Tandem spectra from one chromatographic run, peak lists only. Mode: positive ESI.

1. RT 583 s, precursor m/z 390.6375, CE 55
178.0780; 100
179.0863; 91
180.0897; 21
273.0436; 20
241.0537; 16
56.9656; 11
120.0812; 8
181.0922; 7
253.0539; 7
255.0331; 7
259.0650; 6
189.0438; 6
271.0644; 6
177.0226; 6
121.0845; 5
207.0542; 4
223.0437; 3
291.0543; 3

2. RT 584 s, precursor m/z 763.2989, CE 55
179.0860; 100
178.0780; 57
165.0701; 20
180.0892; 19
241.0536; 10
120.0812; 10
241.0160; 9
273.0435; 9
166.0739; 6
239.0153; 5
268.9900; 5
269.0263; 4
255.0869; 4
56.9656; 4
253.0541; 4
270.0287; 4
189.0440; 3
86.0972; 3

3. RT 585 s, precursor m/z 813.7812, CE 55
273.0435; 100
241.0535; 98
177.0224; 97
179.0858; 67
56.9656; 61
220.0282; 51
195.0330; 45
178.0779; 43
255.0329; 35
253.0537; 27
266.0337; 26
259.0643; 25
271.0642; 25
223.0280; 19
248.0232; 19
291.0540; 18
167.0381; 12
120.0811; 12

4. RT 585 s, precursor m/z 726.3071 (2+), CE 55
179.0857; 100
178.0778; 45
273.0435; 18
189.0436; 18
271.0642; 15
253.0537; 14
241.0536; 14
180.0890; 11
410.1276; 8
207.0541; 7
259.0643; 5
255.0330; 5
349.1114; 4
392.1170; 4
291.0538; 4
206.0701; 3

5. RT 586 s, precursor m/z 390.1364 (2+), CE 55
179.0862; 100
180.0891; 52
178.0779; 48
120.0812; 14
241.0536; 11
121.0846; 11
273.0439; 9
181.0924; 6
304.8703; 6
208.4030; 6
56.9657; 6
65.6645; 5
74.1101; 5
84.1638; 5
71.1319; 5
101.6793; 5
112.1080; 4
386.1105; 4

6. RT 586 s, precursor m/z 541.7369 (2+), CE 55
179.0858; 100
178.0779; 36
86.0971; 12
180.0892; 12
280.0821; 7
255.0868; 7
172.0822; 3

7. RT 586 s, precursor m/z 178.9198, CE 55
177.0702; 100

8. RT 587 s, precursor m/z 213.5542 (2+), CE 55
178.0779; 100
179.0861; 98
222.0439; 80
204.0335; 29
56.9657; 24
180.0891; 16
203.2792; 14
245.0601; 10
240.0549; 10
223.0476; 7
304.8669; 7
70.0659; 7
129.1027; 6
69.0707; 5
57.0708; 5
227.0495; 4
177.0226; 4
185.0716; 4

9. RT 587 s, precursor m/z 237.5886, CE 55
179.0858; 100
178.0778; 61
56.9656; 43
180.0891; 15
188.0596; 10
160.0646; 8
158.0490; 8
170.0490; 6
206.0702; 3

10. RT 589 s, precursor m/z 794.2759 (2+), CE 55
179.0858; 100
178.0779; 49
120.0811; 30
165.0701; 18
241.0535; 16
177.0225; 15
269.0260; 15
180.0891; 14
273.0436; 14
266.0337; 10
239.0155; 10
220.0284; 9
253.0538; 8
222.0439; 8
271.0644; 7
248.0233; 7
268.9900; 7
195.0332; 6

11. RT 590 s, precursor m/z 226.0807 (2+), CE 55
179.0863; 100
178.0781; 85
241.0164; 38
165.0702; 36
206.3509; 35
180.0893; 34
72.9379; 26
304.8777; 25
181.0652; 17
69.0706; 17
56.9656; 16
65.6797; 16
263.2013; 14
167.7149; 14
65.7224; 13
308.8351; 13
415.8684; 13
74.8565; 13

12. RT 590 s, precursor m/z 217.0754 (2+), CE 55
179.0859; 100
178.0779; 53
56.9656; 35
180.0892; 14
188.0596; 11
160.0647; 8
158.0492; 6
170.0491; 6
206.0701; 4
203.4670; 4

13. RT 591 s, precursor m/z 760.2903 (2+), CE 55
179.0859; 100
178.0779; 42
120.0811; 15
273.0436; 14
241.0538; 13
271.0643; 11
253.0539; 11
180.0891; 10
189.0437; 8
165.0701; 8
177.0225; 7
269.0265; 6
220.0282; 6
255.0331; 6
266.0343; 5
259.0644; 5
239.0157; 4
222.0442; 4

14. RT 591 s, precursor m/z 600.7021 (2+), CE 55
179.0858; 100
178.0779; 55
120.0811; 30
177.0225; 17
273.0435; 16
241.0535; 16
180.0891; 15
220.0283; 11
266.0337; 9
222.0441; 8
253.0538; 7
195.0330; 7
271.0641; 7
259.0645; 5
248.0235; 5
255.0331; 5
176.0385; 4
291.0539; 3

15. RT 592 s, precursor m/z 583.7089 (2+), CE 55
179.0857; 100
178.0779; 51
120.0811; 19
273.0434; 17
241.0536; 15
180.0890; 11
177.0224; 10
271.0642; 10
253.0537; 9
220.0282; 8
189.0436; 7
266.0340; 6
255.0331; 5
222.0440; 5
259.0645; 4
195.0331; 4
207.0542; 3
291.0540; 3

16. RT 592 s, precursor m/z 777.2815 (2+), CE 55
179.0858; 100
178.0779; 46
120.0811; 25
273.0435; 14
241.0536; 14
180.0891; 13
177.0225; 11
253.0538; 10
266.0338; 8
271.0643; 8
220.0283; 8
222.0440; 6
255.0330; 5
248.0231; 5
426.1013; 5
259.0645; 4
195.0331; 4
189.0436; 4

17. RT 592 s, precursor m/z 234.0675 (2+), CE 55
179.0859; 100
222.0439; 68
178.0779; 64
204.0334; 25
165.0702; 14
180.0890; 14
56.9656; 13
240.0544; 9
245.0599; 9
234.0681; 8
223.0470; 7
227.0496; 4
91.0549; 3

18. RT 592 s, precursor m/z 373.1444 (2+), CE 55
179.0859; 100
178.0778; 67
273.0435; 16
189.0436; 16
241.0536; 15
180.0892; 14
253.0540; 9
271.0638; 8
207.0542; 8
255.0330; 7
56.9656; 7
206.0701; 6
202.1739; 5
259.0645; 4
202.1621; 4
224.0809; 4
291.0546; 4
223.0437; 4

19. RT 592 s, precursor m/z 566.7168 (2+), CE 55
179.0858; 100
178.0778; 50
273.0435; 17
241.0537; 15
189.0436; 15
253.0538; 13
180.0890; 12
271.0643; 12
120.0811; 9
255.0328; 7
177.0224; 6
207.0543; 5
259.0645; 5
291.0538; 5
86.0971; 5
220.0282; 4
266.0345; 3

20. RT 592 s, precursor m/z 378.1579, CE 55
179.0863; 100
180.0891; 91
178.0779; 55
304.8770; 27
181.0919; 8
165.0701; 7
171.0763; 7
127.0864; 4
191.1713; 3

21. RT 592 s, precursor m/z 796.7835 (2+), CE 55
179.0858; 100
178.0779; 50
180.0891; 17
165.0701; 17
120.0811; 14
273.0436; 10
241.0535; 9
269.0258; 9
146.0602; 9
241.0159; 8
188.0707; 7
216.0333; 6
239.0156; 6
177.0224; 6
166.0721; 5
220.0282; 5
271.0642; 5
270.0287; 5

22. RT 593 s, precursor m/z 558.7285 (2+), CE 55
179.0858; 100
178.0779; 39
120.0811; 12
180.0891; 12
86.0970; 8
280.0821; 7
255.0867; 7
189.0436; 6
273.0435; 6
241.0535; 6
165.0701; 3
274.0474; 3
271.0646; 3

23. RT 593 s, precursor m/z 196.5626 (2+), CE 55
153.0701; 100
179.0859; 39
152.0622; 36
178.0780; 31
168.0889; 23
304.8755; 15
56.9656; 15
141.0700; 13
169.0652; 9
179.0730; 7
81.0705; 6
180.0890; 6
95.0861; 5
55.0551; 4
57.0707; 4
70.0659; 4
72.0815; 4
109.1014; 4

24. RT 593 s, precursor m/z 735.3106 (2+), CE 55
179.0858; 100
178.0779; 43
180.0891; 13
120.0811; 8
280.0824; 7
255.0868; 6
273.0438; 4

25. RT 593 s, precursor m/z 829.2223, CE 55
165.0701; 100
179.0858; 70
239.0155; 36
269.0260; 30
268.9898; 28
178.0779; 27
166.0788; 19
271.0052; 11
255.0105; 10
287.0006; 9
325.0673; 8
223.0204; 8
181.0648; 7
180.0889; 7
264.0110; 6
217.9902; 5
292.0060; 5
313.0670; 5

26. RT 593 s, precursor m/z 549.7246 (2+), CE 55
179.0858; 100
178.0779; 50
189.0436; 18
273.0436; 17
241.0537; 16
271.0643; 12
253.0538; 12
180.0891; 12
207.0543; 9
86.0971; 8
255.0332; 6
259.0642; 5
291.0539; 4
410.1282; 4
206.0703; 3
171.0328; 3

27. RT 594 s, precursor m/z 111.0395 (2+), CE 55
69.0343; 100
69.0707; 38
202.8709; 32
55.0186; 20
84.0814; 10
68.9980; 8
88.9528; 7
105.0036; 7
96.5313; 7
70.0296; 7
55.0550; 6
71.1265; 6
58.5508; 5
83.0497; 5
56.0503; 5
96.8373; 5
79.9228; 5
60.8723; 5

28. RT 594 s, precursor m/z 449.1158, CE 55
179.0857; 100
165.0700; 43
178.0779; 42
239.0155; 13
268.9898; 10
180.0891; 6
269.0255; 6
166.0789; 4
210.1852; 4
271.0053; 4
255.0105; 3
223.0201; 3
287.0002; 3

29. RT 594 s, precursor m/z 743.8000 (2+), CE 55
179.0858; 100
178.0778; 46
273.0435; 17
180.0891; 16
241.0536; 16
253.0537; 14
189.0436; 14
271.0643; 13
120.0811; 8
255.0330; 7
410.1270; 6
207.0542; 5
259.0644; 4
177.0226; 4
266.0342; 3
291.0540; 3
392.1174; 3
349.1111; 3

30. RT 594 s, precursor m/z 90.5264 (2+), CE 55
65.0394; 100
113.9642; 41
62.0245; 24
131.9747; 21
72.9379; 17
77.5394; 13
74.2436; 13
139.9810; 12
88.5072; 12
77.3590; 12
74.3686; 11
77.4269; 11
125.3631; 11
71.0182; 11
116.3571; 11
139.9874; 11
86.4549; 11
72.0451; 10

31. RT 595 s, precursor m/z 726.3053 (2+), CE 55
179.0858; 100
178.0779; 48
189.0436; 18
273.0436; 16
271.0644; 16
253.0538; 15
241.0538; 14
180.0891; 10
410.1282; 8
207.0543; 7
255.0330; 6
259.0645; 5
349.1112; 4
291.0540; 4
392.1170; 3
206.0702; 3

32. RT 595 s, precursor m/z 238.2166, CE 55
179.0859; 100
178.0779; 64
56.9656; 42
180.0892; 18
188.0596; 10
238.2168; 9
160.0647; 8
158.0491; 7
170.0491; 6
165.0701; 4

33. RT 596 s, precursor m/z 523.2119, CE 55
273.0435; 100
241.0537; 85
189.0437; 69
56.9656; 37
271.0643; 37
253.0538; 35
179.0859; 33
207.0542; 32
255.0330; 30
259.0645; 24
291.0544; 23
178.0779; 16
296.0597; 12
212.0597; 12
171.0330; 11
206.0702; 11
264.0697; 11
223.0433; 8

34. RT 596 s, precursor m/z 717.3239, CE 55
179.0858; 100
178.0779; 50
285.1213; 40
186.0077; 18
188.0684; 18
204.0185; 18
360.1213; 13
138.0527; 11
382.1742; 10
180.0890; 9
461.1832; 7
56.9656; 6
304.8733; 6
70.0658; 6
198.0525; 6
203.8528; 5
507.1888; 5
273.0436; 4

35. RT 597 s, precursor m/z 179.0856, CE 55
179.0859; 100
177.0701; 3

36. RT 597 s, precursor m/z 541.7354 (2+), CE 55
179.0858; 100
178.0779; 40
180.0891; 15
86.0971; 12
255.0869; 7
280.0821; 6
120.0811; 3
191.0767; 3

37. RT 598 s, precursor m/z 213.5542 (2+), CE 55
179.0860; 100
178.0780; 93
222.0440; 72
56.9656; 28
204.0336; 24
180.0891; 15
240.0550; 10
245.0599; 8
227.0497; 4
177.0224; 4
223.0469; 4
205.0366; 3
186.0226; 3
177.0705; 3

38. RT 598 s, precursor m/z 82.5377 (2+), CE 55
56.9657; 100
55.0551; 36
67.5107; 22
80.0350; 15
71.0299; 11
100.0248; 8
76.5158; 8
82.5377; 8
109.8015; 7
77.2615; 7
74.0756; 7
65.6164; 7
79.0187; 6
112.7738; 6
69.2227; 6
65.6697; 6
91.1158; 6
65.5225; 6

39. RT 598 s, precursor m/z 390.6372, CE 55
178.0779; 100
179.0861; 96
241.0537; 20
273.0435; 20
56.9656; 17
180.0892; 12
189.0437; 9
177.0226; 8
255.0331; 7
259.0645; 6
271.0642; 6
253.0537; 5
291.0542; 4
220.0282; 4
222.0441; 4
207.0544; 4
223.0435; 3
149.0236; 3

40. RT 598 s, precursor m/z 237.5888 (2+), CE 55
179.0858; 100
178.0779; 35
56.9656; 25
180.0891; 15
188.0596; 12
160.0647; 9
158.0491; 7
170.0491; 6
206.0702; 5
224.0809; 3

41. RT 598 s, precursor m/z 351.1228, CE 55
179.0859; 100
178.0779; 58
180.0892; 9
70.0659; 7
165.0701; 5
81.0706; 4
129.0549; 4
84.0815; 4

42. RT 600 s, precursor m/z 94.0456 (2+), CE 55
91.0549; 100
148.9691; 53
53.0395; 53
67.0550; 52
71.0299; 38
121.9583; 37
105.0452; 30
91.0018; 27
77.0393; 22
92.0583; 21
130.9586; 15
96.0530; 15
91.4620; 15
80.7175; 15
82.5377; 14
84.4514; 14
71.1969; 14
50.7483; 13

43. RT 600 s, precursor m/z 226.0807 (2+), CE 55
179.0862; 100
178.0778; 57
180.0892; 25
241.0161; 22
304.8804; 19
181.0648; 19
165.0699; 19
206.3399; 19
56.9657; 15
259.0275; 15
69.0706; 13
264.0317; 13
74.2029; 12
222.0437; 12
187.5243; 12
61.0155; 12
304.8634; 12
256.9354; 11

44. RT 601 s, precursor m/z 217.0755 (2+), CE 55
179.0859; 100
178.0779; 49
56.9656; 36
180.0891; 14
188.0597; 10
160.0647; 8
158.0490; 7
170.0491; 6

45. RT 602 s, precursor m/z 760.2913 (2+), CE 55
179.0858; 100
178.0779; 48
165.0701; 15
180.0891; 15
273.0435; 15
120.0811; 14
241.0537; 14
269.0260; 12
253.0536; 10
271.0644; 10
189.0437; 8
177.0225; 7
239.0154; 7
268.9901; 5
255.0330; 5
266.0341; 5
220.0283; 5
166.0781; 5

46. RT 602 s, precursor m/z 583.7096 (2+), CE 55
179.0858; 100
178.0779; 48
120.0811; 17
273.0435; 17
241.0536; 15
180.0890; 11
177.0225; 9
271.0643; 9
253.0537; 8
220.0282; 7
189.0435; 7
266.0338; 6
255.0330; 6
259.0644; 5
222.0439; 5
195.0331; 4
248.0228; 3
291.0541; 3

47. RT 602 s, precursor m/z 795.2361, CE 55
165.0701; 100
179.0858; 99
178.0779; 46
239.0155; 40
269.0259; 33
268.9899; 27
166.0790; 17
180.0890; 13
120.0811; 12
255.0106; 12
286.9999; 11
271.0054; 10
264.0109; 9
223.0200; 8
273.0432; 8
181.0652; 7
241.0538; 6
177.0223; 6

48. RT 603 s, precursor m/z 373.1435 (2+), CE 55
179.0859; 100
178.0779; 63
273.0435; 14
189.0437; 14
180.0891; 12
241.0538; 11
253.0539; 10
202.1871; 8
271.0642; 7
255.0333; 7
207.0542; 6
56.9656; 6
259.0641; 4
304.8780; 4
206.0701; 3
224.0809; 3
291.0545; 3

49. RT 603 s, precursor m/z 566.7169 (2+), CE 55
179.0858; 100
178.0779; 53
273.0435; 18
241.0536; 17
189.0436; 14
180.0890; 12
271.0642; 12
253.0535; 11
120.0810; 10
255.0331; 6
207.0544; 6
86.0970; 5
259.0643; 5
177.0224; 5
220.0282; 4
291.0543; 4
222.0437; 3
410.1277; 3

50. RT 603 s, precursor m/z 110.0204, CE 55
68.9529; 100
67.0551; 85
105.0039; 82
92.0500; 42
55.0551; 34
86.9935; 34
88.0051; 34
87.0048; 30
77.0593; 23

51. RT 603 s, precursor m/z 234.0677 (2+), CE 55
179.0859; 100
222.0440; 72
178.0779; 59
204.0335; 25
56.9656; 16
180.0891; 15
240.0544; 10
245.0602; 9
223.0477; 5
227.0496; 4

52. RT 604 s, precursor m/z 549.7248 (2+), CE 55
179.0858; 100
178.0779; 49
273.0436; 18
189.0437; 17
241.0538; 15
271.0644; 14
253.0538; 13
180.0891; 12
207.0543; 8
86.0971; 7
259.0647; 5
255.0333; 5
410.1272; 4
291.0539; 4
206.0703; 3

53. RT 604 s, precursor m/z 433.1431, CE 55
273.0436; 100
241.0538; 91
179.0860; 75
189.0436; 50
178.0779; 37
259.0643; 37
255.0329; 32
56.9656; 31
271.0641; 25
207.0542; 25
291.0540; 25
253.0540; 18
223.0437; 13
264.0699; 13
271.0288; 12
296.0598; 11
212.0595; 10
171.0332; 9

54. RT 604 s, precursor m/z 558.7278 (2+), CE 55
179.0858; 100
178.0779; 42
120.0811; 13
180.0891; 11
273.0441; 9
241.0536; 9
86.0970; 7
255.0869; 6
189.0435; 6
274.0471; 6
280.0822; 6
242.0573; 5
253.0538; 4
207.0541; 4
271.0649; 4
165.0702; 4
254.0573; 3
177.0225; 3

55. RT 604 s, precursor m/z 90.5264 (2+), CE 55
72.0451; 100
113.9641; 12
65.0394; 4
87.0047; 3

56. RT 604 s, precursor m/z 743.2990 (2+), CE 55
179.0858; 100
178.0779; 49
273.0436; 17
241.0537; 16
180.0891; 16
253.0538; 14
189.0437; 13
271.0644; 13
120.0811; 8
255.0329; 6
410.1273; 5
207.0541; 5
259.0645; 5
177.0225; 4
291.0540; 4
349.1111; 3
220.0283; 3

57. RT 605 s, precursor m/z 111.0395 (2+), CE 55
202.8590; 100
69.0343; 89
88.0047; 36
69.0707; 32
70.9425; 23
55.0187; 21
84.0813; 20
97.0101; 19
81.0102; 19
74.3120; 17
65.7111; 17
88.6338; 17
79.0549; 17
80.7541; 17
96.9821; 16
96.5312; 16
74.3447; 16
80.7511; 15

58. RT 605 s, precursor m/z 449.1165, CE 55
179.0858; 100
165.0701; 78
178.0780; 42
239.0156; 26
268.9900; 18
269.0255; 12
166.0792; 8
255.0103; 8
180.0894; 7
271.0054; 6
287.0002; 5
85.0291; 5
181.0650; 5
223.0202; 5
61.0293; 5
97.0290; 4
264.0113; 3
252.9947; 3

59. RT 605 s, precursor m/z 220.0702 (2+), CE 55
179.0859; 100
192.0335; 66
178.0780; 57
210.0441; 30
180.0893; 17
203.1436; 9
91.0549; 7
192.9951; 7
194.0492; 7
193.0368; 5
56.9656; 5
233.0599; 5
212.0597; 5
60.9585; 5
183.0330; 4
165.0698; 4
206.7139; 4
174.0251; 4

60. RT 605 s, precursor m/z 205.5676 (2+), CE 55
179.0861; 100
178.0780; 67
146.0602; 55
56.9656; 36
149.0236; 28
118.0655; 23
180.0892; 16
144.0809; 13
188.0708; 11
113.9641; 10
188.0597; 8
131.9745; 8
132.0809; 8
165.0702; 7
160.0647; 6
121.0289; 6
147.0636; 6
72.9379; 5

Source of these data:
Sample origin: Bacteroides fragilis
Instrument: Thermo Q-Exactive HF
Strain: ATCC 25285
Method: Fmoc-derivatization-LC-HRMS
Time: 24 h
Treatment: 13C-labelled inulin tracer
Material: microbial cells
Run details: sample source: Bacteroides fragilis cells
Data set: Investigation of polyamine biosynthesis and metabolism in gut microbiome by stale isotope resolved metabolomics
